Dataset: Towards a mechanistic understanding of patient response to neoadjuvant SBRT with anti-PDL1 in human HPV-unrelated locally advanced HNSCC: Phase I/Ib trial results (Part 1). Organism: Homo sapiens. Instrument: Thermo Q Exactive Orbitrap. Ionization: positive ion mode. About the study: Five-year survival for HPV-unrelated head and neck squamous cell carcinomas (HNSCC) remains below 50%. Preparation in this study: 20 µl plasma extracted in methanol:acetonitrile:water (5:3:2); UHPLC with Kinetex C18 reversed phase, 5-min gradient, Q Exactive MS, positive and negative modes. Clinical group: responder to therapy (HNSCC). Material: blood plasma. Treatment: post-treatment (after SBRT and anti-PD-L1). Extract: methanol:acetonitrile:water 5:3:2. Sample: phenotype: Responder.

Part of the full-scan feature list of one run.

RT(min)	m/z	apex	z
3.84	510.355	3.2e5	1
3.84	174.012	7.3e5	2
3.84	691.011	3.2e5	-
3.85	110.020	1.5e6	-
3.85	111.021	1.1e6	-
3.85	84.058	7.8e5	-
3.85	112.018	4.8e5	-
3.87	378.041	5.9e5	1
3.87	369.351	4.6e5	1
3.87	337.014	4.2e5	-
3.88	74.097	2.0e6	-
3.88	371.020	7.6e5	1
3.88	512.334	4.0e5	-
3.88	116.524	3.0e5	-
3.92	177.087	2.1e7	-
3.92	159.076	1.6e6	-
3.92	129.066	7.1e5	-
3.92	104.107	6.9e5	-
3.92	181.528	3.5e5	-
3.92	317.056	1.6e6	1
3.93	178.090	1.5e6	-
3.93	84.045	6.8e5	-
3.93	88.040	4.0e5	-
3.96	187.071	5.1e6	1
3.96	74.061	5.4e5	-
3.97	126.972	3.2e5	-
3.98	109.522	1.8e6	-
3.98	342.015	1.6e6	-
3.99	186.539	1.8e6	-
3.99	153.993	7.6e5	-
3.99	194.027	4.4e5	-
3.99	173.514	4.1e5	-
3.99	191.102	3.1e5	-
4.01	74.097	8.3e5	-
4.01	134.045	6.0e5	-
4.07	293.097	2.4e8	-
4.07	160.060	6.1e6	1
4.07	132.066	2.2e6	-
4.07	236.096	1.7e6	1
4.07	175.012	1.1e6	-
4.07	102.055	8.2e5	-
4.07	84.045	7.2e5	-
4.07	351.013	5.5e5	1
4.07	329.030	4.9e5	-
4.07	131.082	4.8e5	-
4.07	176.010	4.0e5	2
4.07	580.094	3.8e5	1
4.07	195.526	3.7e5	2
4.07	74.097	7.0e5	1
4.08	166.026	4.3e5	-
4.09	102.055	9.5e5	-
4.10	294.101	2.7e7	1
4.10	346.009	2.3e7	1
4.10	235.092	2.0e7	-
4.10	638.099	4.5e6	1
4.10	349.017	1.5e6	-
4.10	344.014	1.5e6	-
4.10	302.019	1.3e6	-
4.10	930.190	9.5e5	1
4.10	247.092	9.5e5	1
4.10	381.985	7.4e5	1
4.10	367.991	7.0e5	1
4.10	691.011	5.5e5	1
4.10	176.055	5.0e5	-
4.10	522.089	4.7e5	-
4.10	143.081	4.5e5	-
4.10	217.082	3.8e5	1
4.10	113.060	3.8e5	-
4.10	88.040	3.0e5	-
4.15	114.055	4.2e5	-
4.16	189.087	2.4e6	1
4.16	154.990	7.4e5	-
4.16	158.037	3.2e5	-
4.18	110.020	1.2e6	-
4.18	102.055	8.7e5	-
4.18	74.097	7.3e5	1
4.19	72.082	3.3e5	-
4.27	315.079	1.1e7	1
4.27	104.107	1.7e6	-
4.27	331.044	5.7e5	-
4.27	331.054	5.3e5	-
4.27	143.081	3.5e5	-
4.35	175.031	3.6e5	-
4.53	104.107	1.5e6	-
4.76	104.107	1.4e6	-
